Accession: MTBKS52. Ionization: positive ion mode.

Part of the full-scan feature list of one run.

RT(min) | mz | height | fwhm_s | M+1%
16.58 | 105.956 | 1.5e1 | 6 | -
16.58 | 512.526 | 1.4e1 | 11 | -
16.59 | 443.337 | 1.9e1 | 3 | -
16.60 | 614.192 | 4.4e1 | 4 | -
16.60 | 184.985 | 2.9e1 | 11 | -
16.60 | 406.338 | 2.6e1 | 4 | -
16.60 | 103.961 | 2.5e1 | 12 | -
16.60 | 496.474 | 1.2e1 | 6 | -
16.61 | 638.671 | 1.2e1 | 3 | -
16.61 | 597.608 | 1.2e1 | 4 | -
16.61 | 341.258 | 8.1e0 | 5 | -
16.62 | 273.168 | 2.9e1 | 5 | -
16.62 | 453.793 | 1.9e1 | 5 | -
16.62 | 124.085 | 9.5e0 | 3 | -
16.62 | 143.964 | 2.1e1 | 6 | -
16.62 | 676.693 | 1.4e1 | 6 | -
16.64 | 672.643 | 1.2e1 | 6 | -
16.65 | 217.107 | 2.1e1 | 5 | -
16.65 | 540.548 | 1.9e1 | 3 | -
16.65 | 548.526 | 1.7e1 | 4 | -
16.65 | 494.809 | 1.6e1 | 5 | -
16.66 | 610.621 | 1.5e1 | 6 | -
16.66 | 597.638 | 6.1e0 | 4 | -
16.67 | 609.623 | 1.1e1 | 5 | -
16.68 | 648.643 | 1.7e1 | 5 | -
16.68 | 639.185 | 6.1e0 | 4 | -
16.68 | 186.989 | 1.5e1 | 3 | -
16.68 | 555.575 | 8.1e0 | 9 | -
16.68 | 374.093 | 7.1e0 | 3 | -
16.68 | 684.652 | 6.1e0 | 3 | -
16.69 | 613.198 | 1.9e1 | 4 | -
16.69 | 568.571 | 1.7e1 | 6 | -
16.69 | 565.552 | 1.0e1 | 9 | -
16.70 | 622.626 | 2.4e1 | 3 | -
16.70 | 524.513 | 2.1e1 | 5 | -
16.70 | 596.616 | 1.9e1 | 8 | -
16.70 | 229.144 | 1.8e1 | 5 | -
16.70 | 429.243 | 1.6e1 | 2 | -
16.71 | 594.595 | 2.6e1 | 9 | -
16.71 | 646.633 | 1.5e1 | 5 | -
16.71 | 663.484 | 1.4e1 | 3 | -
16.71 | 595.621 | 1.2e1 | 4 | -
16.71 | 518.480 | 8.1e0 | 3 | -
16.72 | 648.654 | 1.7e1 | 5 | -
16.72 | 140.994 | 1.5e1 | 6 | -
16.73 | 182.192 | 3.3e1 | 5 | -
16.73 | 592.572 | 2.3e1 | 6 | -
16.73 | 512.511 | 1.7e1 | 6 | -
16.73 | 645.597 | 9.1e0 | 5 | -
16.73 | 147.938 | 9.1e0 | 3 | -
16.73 | 491.207 | 8.8e0 | 4 | -
16.73 | 580.591 | 2.4e1 | 6 | -
16.73 | 618.587 | 1.9e1 | 5 | -
16.73 | 136.029 | 1.1e1 | 3 | -
16.74 | 582.583 | 2.3e1 | 2 | -
16.74 | 215.131 | 1.8e1 | 7 | -
16.74 | 598.623 | 6.1e0 | 4 | -
16.76 | 182.196 | 3.3e1 | 6 | -
16.76 | 850.265 | 3.0e1 | 4 | -
16.76 | 858.214 | 1.9e1 | 4 | -
16.76 | 608.607 | 1.7e1 | 4 | -
16.76 | 588.554 | 1.5e1 | 7 | -
16.76 | 173.085 | 5.1e0 | 5 | -
16.77 | 399.317 | 2.3e1 | 3 | -
16.77 | 554.557 | 2.2e1 | 4 | -
16.77 | 852.262 | 1.7e1 | 5 | -
16.77 | 226.954 | 1.2e1 | 7 | -
16.77 | 528.553 | 1.2e1 | 4 | -
16.77 | 859.190 | 1.1e1 | 4 | -
16.77 | 407.326 | 9.1e0 | 5 | -
16.77 | 100.073 | 4.1e0 | 4 | -
16.78 | 630.595 | 2.0e1 | 4 | -
16.79 | 536.519 | 2.1e1 | 5 | -
16.79 | 620.596 | 1.7e1 | 3 | -
16.79 | 522.513 | 1.4e1 | 4 | -
16.79 | 147.936 | 1.0e1 | 4 | -
16.80 | 606.602 | 2.5e1 | 6 | -
16.80 | 129.990 | 1.6e1 | 4 | -
16.80 | 644.619 | 1.5e1 | 3 | -
16.80 | 112.089 | 1.4e1 | 6 | -
16.80 | 149.935 | 1.0e1 | 4 | -
16.81 | 618.611 | 2.4e1 | 7 | -
16.81 | 443.341 | 2.2e1 | 10 | -
16.81 | 406.335 | 1.8e1 | 6 | -
16.81 | 556.563 | 1.2e1 | 4 | -
16.81 | 425.214 | 8.1e0 | 5 | -
16.82 | 281.057 | 1.9e1 | 6 | -
16.82 | 567.553 | 1.6e1 | 5 | -
16.82 | 548.511 | 1.5e1 | 3 | -
16.83 | 560.100 | 2.9e1 | 2 | -
16.83 | 555.182 | 2.0e1 | 4 | -
16.83 | 553.555 | 1.4e1 | 8 | -
16.83 | 664.679 | 1.2e1 | 4 | -
16.83 | 105.958 | 1.0e1 | 5 | -
16.84 | 146.986 | 3.1e1 | 4 | -
16.84 | 250.181 | 1.5e1 | 4 | -
16.84 | 677.698 | 6.1e0 | 5 | -
16.84 | 620.617 | 2.4e1 | 4 | -
16.84 | 265.966 | 1.6e1 | 5 | -
16.84 | 510.501 | 1.5e1 | 4 | -
16.84 | 452.413 | 1.0e1 | 6 | -
16.85 | 582.597 | 2.0e1 | 2 | -
16.85 | 567.569 | 1.3e1 | 3 | -
16.85 | 589.531 | 9.1e0 | 9 | -
16.85 | 700.674 | 9.1e0 | 7 | -
16.86 | 608.618 | 2.4e1 | 3 | -
16.86 | 590.569 | 2.2e1 | 6 | -
16.86 | 226.950 | 1.4e1 | 7 | -
16.86 | 570.460 | 1.2e1 | 5 | -
16.86 | 611.192 | 1.1e1 | 4 | -
16.86 | 676.664 | 1.1e1 | 5 | -
16.86 | 124.083 | 1.0e1 | 4 | -
16.87 | 618.595 | 2.8e1 | 3 | -
16.87 | 215.124 | 2.2e1 | 7 | -
16.87 | 157.093 | 1.3e1 | 5 | -
16.87 | 570.598 | 1.1e1 | 5 | -
16.87 | 617.572 | 9.1e0 | 4 | -
16.88 | 552.550 | 3.1e1 | 5 | -
16.88 | 580.579 | 2.4e1 | 11 | -
16.89 | 580.596 | 2.6e1 | 5 | -
16.89 | 443.335 | 2.2e1 | 6 | -
16.89 | 650.657 | 1.9e1 | 5 | -
16.89 | 487.365 | 1.9e1 | 6 | -
16.89 | 574.517 | 1.6e1 | 8 | -
16.89 | 646.637 | 1.5e1 | 5 | -
16.89 | 143.955 | 9.1e0 | 5 | -
16.89 | 659.608 | 8.1e0 | 4 | -
16.89 | 145.990 | 6.1e0 | 7 | -
16.90 | 648.642 | 1.4e1 | 3 | -
16.90 | 105.959 | 1.3e1 | 5 | -
16.90 | 628.577 | 9.7e0 | 2 | -
16.90 | 187.095 | 5.1e0 | 5 | -
16.91 | 636.651 | 1.9e1 | 4 | -
16.91 | 607.615 | 1.4e1 | 5 | -
16.91 | 583.599 | 1.0e1 | 3 | -
16.91 | 670.614 | 1.0e1 | 5 | -
16.91 | 500.522 | 9.1e0 | 4 | -
16.91 | 597.626 | 8.1e0 | 3 | -
16.92 | 618.606 | 2.0e1 | 3 | -
16.92 | 536.526 | 1.8e1 | 4 | -
16.92 | 229.143 | 1.7e1 | 7 | -
16.92 | 112.091 | 1.1e1 | 5 | -
16.92 | 692.717 | 7.1e0 | 4 | -
16.93 | 146.986 | 3.4e1 | 3 | -
16.93 | 606.595 | 2.5e1 | 5 | -
16.93 | 616.597 | 1.9e1 | 6 | -
16.93 | 265.975 | 1.7e1 | 3 | -
16.93 | 427.260 | 1.0e1 | 4 | -
16.93 | 173.083 | 8.8e0 | 7 | -
16.93 | 113.969 | 8.1e0 | 4 | -
16.94 | 566.567 | 2.9e1 | 7 | -
16.94 | 560.526 | 1.6e1 | 5 | -
16.94 | 259.164 | 1.1e1 | 4 | -
16.95 | 632.607 | 2.2e1 | 3 | -
16.95 | 355.295 | 1.8e1 | 4 | -
16.95 | 301.163 | 1.4e1 | 6 | -
16.95 | 149.933 | 1.0e1 | 4 | -
16.95 | 391.288 | 3.7e1 | 3 | -
16.95 | 582.598 | 3.0e1 | 5 | -
16.95 | 590.560 | 2.9e1 | 10 | -
16.95 | 604.572 | 2.7e1 | 5 | -
16.95 | 143.960 | 1.1e1 | 8 | -
16.95 | 686.650 | 1.0e1 | 4 | -
16.96 | 606.583 | 2.3e1 | 4 | -
16.96 | 548.506 | 1.7e1 | 4 | -
16.96 | 136.024 | 7.1e0 | 5 | -
16.97 | 141.964 | 4.5e1 | 15 | -
16.97 | 508.495 | 1.2e1 | 4 | -
16.97 | 715.211 | 9.3e0 | 6 | -
16.98 | 707.180 | 3.0e1 | 2 | -
16.99 | 702.220 | 2.4e1 | 3 | -
16.99 | 698.675 | 1.9e1 | 2 | -
16.99 | 103.959 | 1.8e1 | 8 | -
16.99 | 524.516 | 1.4e1 | 2 | -
17.00 | 374.311 | 2.5e1 | 3 | -
17.00 | 157.085 | 1.0e1 | 9 | -
17.00 | 514.519 | 5.1e0 | 4 | -
17.01 | 284.187 | 3.8e1 | 3 | -
17.01 | 341.561 | 3.4e1 | 3 | -
17.01 | 193.161 | 3.0e1 | 3 | -
17.01 | 392.311 | 2.6e1 | 3 | -
17.01 | 211.177 | 2.3e1 | 3 | -
17.01 | 338.774 | 2.2e1 | 3 | -
17.01 | 354.335 | 1.3e1 | 4 | -
17.01 | 342.184 | 1.9e1 | 6 | -
17.01 | 422.387 | 9.1e0 | 6 | -
17.01 | 147.925 | 6.1e0 | 3 | -
17.02 | 487.362 | 2.3e1 | 6 | -
17.02 | 170.098 | 1.1e1 | 3 | -
17.03 | 139.993 | 1.3e1 | 3 | -
17.04 | 608.620 | 2.1e1 | 4 | -
17.04 | 226.962 | 1.7e1 | 4 | -
17.04 | 112.087 | 1.7e1 | 13 | -
17.04 | 656.603 | 1.6e1 | 3 | -
17.05 | 580.593 | 3.6e1 | 6 | -
17.05 | 443.346 | 2.5e1 | 4 | -
17.05 | 520.476 | 1.7e1 | 5 | -
17.06 | 273.170 | 3.9e1 | 8 | -
17.06 | 217.109 | 3.0e1 | 10 | -
17.06 | 393.301 | 2.2e1 | 5 | -
17.06 | 570.473 | 1.9e1 | 4 | -
17.06 | 598.635 | 1.2e1 | 2 | -
17.06 | 492.463 | 9.1e0 | 4 | -
17.06 | 143.967 | 8.1e0 | 5 | -
17.06 | 606.599 | 3.3e1 | 3 | -
17.06 | 620.616 | 2.9e1 | 10 | -
17.06 | 331.211 | 9.9e0 | 7 | -
17.07 | 141.959 | 3.7e1 | 6 | -
17.07 | 595.598 | 2.0e1 | 5 | -
17.07 | 575.418 | 1.8e1 | 7 | -
17.07 | 525.525 | 1.4e1 | 4 | -
17.07 | 603.559 | 1.2e1 | 4 | -
17.07 | 484.486 | 1.1e1 | 5 | -
17.07 | 658.505 | 1.1e1 | 6 | -
17.08 | 129.991 | 2.8e1 | 13 | -
17.08 | 632.611 | 2.5e1 | 9 | -
17.08 | 568.576 | 2.4e1 | 6 | -
17.08 | 610.630 | 2.3e1 | 6 | -
17.08 | 601.559 | 9.1e0 | 5 | -
17.08 | 130.164 | 8.4e0 | 7 | -
17.08 | 301.143 | 8.1e0 | 5 | -
17.09 | 602.577 | 2.2e1 | 6 | -
17.09 | 609.619 | 2.1e1 | 3 | -
17.09 | 678.710 | 1.6e1 | 3 | -
17.09 | 588.540 | 1.4e1 | 6 | -
17.10 | 536.528 | 2.8e1 | 5 | -
17.10 | 510.514 | 2.5e1 | 7 | -
17.10 | 576.547 | 2.3e1 | 9 | -
17.10 | 554.572 | 2.3e1 | 10 | -
17.10 | 662.658 | 2.1e1 | 4 | -
17.10 | 635.637 | 1.0e1 | 6 | -
17.11 | 596.624 | 3.1e1 | 4 | 41
17.11 | 548.518 | 2.3e1 | 5 | -
17.11 | 562.534 | 2.2e1 | 4 | -
17.11 | 651.676 | 1.2e1 | 2 | -
17.12 | 552.549 | 3.4e1 | 6 | -
17.12 | 111.022 | 2.1e1 | 16 | -
17.12 | 112.092 | 1.9e1 | 7 | -
17.12 | 414.275 | 1.4e1 | 3 | -
17.12 | 304.979 | 1.3e1 | 6 | -
17.12 | 592.577 | 4.2e1 | 10 | 47
17.12 | 580.587 | 3.7e1 | 5 | -
17.12 | 622.634 | 3.0e1 | 14 | -
17.12 | 632.629 | 2.2e1 | 7 | -
17.12 | 531.391 | 2.1e1 | 5 | -
17.12 | 538.182 | 1.4e1 | 4 | -
17.12 | 546.504 | 1.3e1 | 7 | -
17.12 | 476.409 | 9.1e0 | 4 | -
17.12 | 752.521 | 8.7e0 | 3 | -
17.13 | 592.585 | 4.2e1 | 11 | 47
17.13 | 606.604 | 3.3e1 | 7 | -
17.13 | 578.575 | 3.1e1 | 6 | -
17.13 | 226.962 | 2.9e1 | 6 | -
17.13 | 575.408 | 1.8e1 | 5 | -
17.14 | 578.562 | 3.5e1 | 4 | -
17.14 | 506.466 | 1.2e1 | 5 | -
17.14 | 707.498 | 1.1e1 | 4 | -
17.15 | 146.985 | 3.8e1 | 9 | -
17.15 | 564.550 | 3.4e1 | 6 | -
17.15 | 694.520 | 3.1e1 | 5 | -
17.15 | 709.500 | 2.6e1 | 4 | -
17.15 | 609.617 | 1.8e1 | 5 | -
17.15 | 536.520 | 1.8e1 | 3 | -
17.15 | 676.684 | 1.7e1 | 8 | -
17.15 | 577.555 | 1.3e1 | 5 | -
17.15 | 570.587 | 9.1e0 | 5 | -
17.15 | 136.031 | 8.3e0 | 4 | -
17.16 | 620.619 | 3.4e1 | 12 | -
17.16 | 634.627 | 3.3e1 | 15 | -
17.16 | 664.474 | 3.2e1 | 5 | -
17.16 | 391.293 | 2.3e1 | 5 | -
17.16 | 595.614 | 1.5e1 | 4 | -
17.16 | 766.576 | 9.1e0 | 7 | -
17.17 | 764.536 | 4.6e1 | 4 | -
17.17 | 594.591 | 4.0e1 | 5 | -
17.17 | 591.571 | 1.7e1 | 7 | -
17.17 | 105.956 | 1.4e1 | 11 | -
17.17 | 215.127 | 2.6e1 | 6 | -
17.17 | 229.141 | 1.7e1 | 6 | -
17.17 | 623.633 | 1.5e1 | 4 | -
17.17 | 611.635 | 1.2e1 | 4 | -
17.17 | 631.591 | 1.1e1 | 3 | -
17.17 | 555.571 | 9.1e0 | 4 | -
17.18 | 265.972 | 3.3e1 | 7 | -
17.18 | 751.512 | 2.0e1 | 4 | -
17.19 | 575.420 | 2.4e1 | 3 | -
17.19 | 664.691 | 1.9e1 | 5 | -
17.19 | 102.084 | 1.8e1 | 5 | -
17.19 | 607.586 | 1.3e1 | 3 | -
17.19 | 541.555 | 1.0e1 | 5 | -
17.19 | 401.944 | 9.1e0 | 5 | -
17.20 | 493.472 | 6.1e0 | 5 | -
17.21 | 146.980 | 4.3e1 | 4 | -
17.21 | 226.959 | 2.8e1 | 3 | -
17.21 | 550.539 | 2.6e1 | 4 | -
17.21 | 574.533 | 2.0e1 | 6 | -
17.21 | 408.374 | 1.4e1 | 4 | -
17.21 | 492.461 | 9.1e0 | 5 | -
17.22 | 441.307 | 3.3e1 | 4 | -
17.22 | 690.169 | 3.2e1 | 7 | -
17.22 | 594.611 | 3.1e1 | 3 | -
17.22 | 582.609 | 3.0e1 | 6 | -
17.22 | 498.509 | 1.9e1 | 5 | -
17.23 | 662.646 | 2.1e1 | 5 | -
17.23 | 635.634 | 2.0e1 | 8 | -
17.23 | 678.683 | 1.6e1 | 4 | -
17.23 | 112.019 | 1.1e1 | 7 | -
17.23 | 606.594 | 3.6e1 | 3 | -
17.23 | 552.539 | 2.9e1 | 5 | -
17.23 | 576.551 | 2.7e1 | 5 | -
17.23 | 714.242 | 2.2e1 | 8 | 64
17.23 | 549.505 | 1.9e1 | 6 | -
17.23 | 560.526 | 1.5e1 | 8 | -
17.24 | 540.567 | 2.1e1 | 6 | -
17.24 | 102.093 | 1.5e1 | 6 | -
17.24 | 520.482 | 1.2e1 | 5 | -
17.25 | 575.431 | 2.9e1 | 4 | -
17.25 | 633.606 | 1.7e1 | 3 | -
17.25 | 170.098 | 1.1e1 | 5 | -
17.25 | 523.518 | 1.1e1 | 4 | -
17.26 | 660.639 | 2.7e1 | 6 | -
17.26 | 1003.261 | 2.6e1 | 5 | -
17.26 | 637.663 | 1.4e1 | 4 | -
17.26 | 641.577 | 7.1e0 | 5 | -
17.26 | 505.434 | 7.1e0 | 5 | -
17.27 | 141.966 | 3.4e1 | 4 | -
17.27 | 702.212 | 2.2e1 | 4 | -
17.27 | 624.644 | 2.0e1 | 3 | -
17.27 | 619.453 | 1.8e1 | 12 | -
17.27 | 504.462 | 1.3e1 | 3 | -
17.27 | 143.967 | 9.3e0 | 6 | -
17.28 | 391.285 | 2.4e1 | 4 | -
17.28 | 609.608 | 1.8e1 | 4 | -
17.28 | 158.973 | 1.8e1 | 6 | -
17.28 | 400.319 | 1.6e1 | 5 | -
17.28 | 542.546 | 1.6e1 | 5 | -
17.28 | 541.561 | 1.5e1 | 4 | -
17.28 | 124.089 | 1.4e1 | 9 | -
17.28 | 105.954 | 1.3e1 | 3 | -
17.28 | 1007.227 | 1.2e1 | 4 | -
17.28 | 438.388 | 1.1e1 | 9 | -
17.28 | 587.505 | 8.1e0 | 4 | -
17.28 | 716.724 | 8.1e0 | 15 | -
17.28 | 576.438 | 7.3e0 | 3 | -
17.28 | 592.594 | 3.9e1 | 5 | -
17.28 | 339.353 | 3.7e1 | 4 | -
17.29 | 355.292 | 3.5e1 | 7 | -
17.29 | 265.966 | 2.9e1 | 5 | -
17.29 | 632.610 | 2.8e1 | 10 | -
17.29 | 688.679 | 1.8e1 | 4 | -
17.29 | 469.921 | 1.4e1 | 3 | -
17.30 | 1004.262 | 3.2e1 | 6 | -
17.30 | 1005.218 | 2.1e1 | 3 | -
17.31 | 226.956 | 3.7e1 | 4 | -
17.31 | 590.570 | 3.1e1 | 8 | -
17.31 | 664.678 | 1.8e1 | 6 | -
17.31 | 526.528 | 1.8e1 | 4 | -
17.32 | 596.614 | 2.6e1 | 5 | -
17.32 | 630.611 | 2.0e1 | 6 | -
17.32 | 650.663 | 1.6e1 | 4 | -
17.33 | 594.590 | 3.3e1 | 4 | -
17.33 | 664.696 | 1.3e1 | 4 | -
17.33 | 236.979 | 1.1e1 | 6 | -
17.34 | 444.338 | 1.5e1 | 6 | -
17.34 | 301.154 | 1.2e1 | 3 | -
17.34 | 662.674 | 1.8e1 | 5 | -
17.34 | 553.571 | 1.5e1 | 5 | -
17.34 | 539.528 | 1.2e1 | 5 | -
17.35 | 182.193 | 3.6e1 | 29 | -
17.35 | 646.627 | 2.4e1 | 5 | -
17.35 | 579.575 | 1.6e1 | 5 | -
17.35 | 536.169 | 1.1e1 | 4 | -
17.36 | 604.589 | 2.8e1 | 4 | -
17.36 | 676.657 | 2.1e1 | 5 | -
17.36 | 565.555 | 1.9e1 | 6 | -
17.36 | 581.590 | 1.7e1 | 4 | -
17.36 | 656.583 | 1.6e1 | 4 | -
17.36 | 453.417 | 7.1e0 | 4 | -
17.37 | 399.316 | 4.1e1 | 7 | -
17.37 | 265.969 | 3.1e1 | 10 | -
17.37 | 494.483 | 1.3e1 | 8 | -
17.37 | 679.710 | 9.1e0 | 3 | -
17.37 | 145.984 | 6.1e0 | 5 | -
17.38 | 492.444 | 1.2e1 | 4 | -
17.39 | 620.606 | 3.1e1 | 5 | -
17.39 | 406.334 | 2.3e1 | 16 | -
17.39 | 645.618 | 1.1e1 | 6 | -
17.39 | 637.669 | 9.1e0 | 6 | -
17.40 | 215.128 | 2.5e1 | 3 | -
17.40 | 538.540 | 2.3e1 | 4 | -
17.41 | 173.081 | 1.1e1 | 6 | -
17.41 | 525.522 | 9.8e0 | 8 | -
17.41 | 536.177 | 7.1e0 | 5 | -
17.41 | 494.823 | 7.1e0 | 7 | -
17.42 | 554.575 | 2.4e1 | 6 | -
17.42 | 621.620 | 2.3e1 | 6 | -
17.42 | 112.091 | 1.7e1 | 7 | -
17.43 | 226.955 | 3.8e1 | 5 | -
17.43 | 552.554 | 3.7e1 | 6 | -
17.43 | 508.483 | 1.6e1 | 6 | -
